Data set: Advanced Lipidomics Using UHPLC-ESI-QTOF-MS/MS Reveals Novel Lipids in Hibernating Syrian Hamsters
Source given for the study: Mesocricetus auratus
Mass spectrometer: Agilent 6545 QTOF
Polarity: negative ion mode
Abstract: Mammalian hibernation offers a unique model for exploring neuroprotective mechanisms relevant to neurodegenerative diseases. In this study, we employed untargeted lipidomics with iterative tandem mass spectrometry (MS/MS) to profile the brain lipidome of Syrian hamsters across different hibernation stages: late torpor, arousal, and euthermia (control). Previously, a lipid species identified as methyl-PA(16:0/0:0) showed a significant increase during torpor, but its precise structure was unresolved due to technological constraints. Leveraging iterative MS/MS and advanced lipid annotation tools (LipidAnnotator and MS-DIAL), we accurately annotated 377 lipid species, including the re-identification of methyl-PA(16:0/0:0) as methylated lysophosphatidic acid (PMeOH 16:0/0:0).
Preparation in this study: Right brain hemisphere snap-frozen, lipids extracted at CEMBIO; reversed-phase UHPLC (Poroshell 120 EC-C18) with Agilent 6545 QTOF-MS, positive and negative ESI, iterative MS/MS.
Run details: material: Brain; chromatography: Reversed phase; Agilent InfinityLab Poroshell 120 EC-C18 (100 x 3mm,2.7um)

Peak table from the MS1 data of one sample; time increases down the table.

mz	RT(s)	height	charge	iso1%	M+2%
421.202	1064	7.9e2	-	-	-
327.182	1064	8.1e2	-	-	-
337.204	1065	6.7e2	-	-	-
983.020	1065	1.4e3	-	-	-
319.015	1066	8.1e2	-	-	-
83.930	1066	7.4e2	-	-	-
900.942	1068	6.3e2	-	-	-
183.005	1069	1.3e3	-	-	-
482.319	1069	6.0e2	-	-	-
446.960	1072	6.1e2	-	-	-
171.138	1072	6.8e2	-	-	-
143.991	1072	2.8e3	-	-	-
729.027	1072	1.0e3	-	-	-
327.182	1074	7.7e2	-	-	-
95.976	1074	9.6e2	-	-	-
423.297	1075	5.9e2	-	-	-
605.016	1075	7.3e2	-	-	-
224.023	1076	6.2e2	-	-	-
633.018	1077	1.3e3	-	-	-
884.964	1077	1.1e3	-	-	-
608.993	1077	9.8e2	-	-	-
89.024	1077	8.0e2	-	-	-
900.938	1077	7.0e2	-	-	-
844.949	1077	8.2e2	-	-	-
895.009	1077	7.5e2	-	-	-
938.989	1077	7.2e2	-	-	-
839.027	1077	6.8e2	-	-	-
242.175	1077	6.3e2	-	-	-
1046.994	1077	6.0e2	-	-	-
551.025	1077	2.7e3	1	18	-
757.021	1077	2.3e3	1	27	-
924.979	1077	1.6e3	1	32	-
964.992	1077	1.2e3	-	-	-
814.988	1077	1.1e3	-	-	-
880.997	1077	7.6e2	-	-	-
717.011	1078	3.4e3	1	19	-
841.002	1078	3.2e3	1	22	9
429.014	1078	2.7e3	-	-	-
923.004	1078	2.5e3	1	23	-
856.973	1078	1.0e3	-	-	-
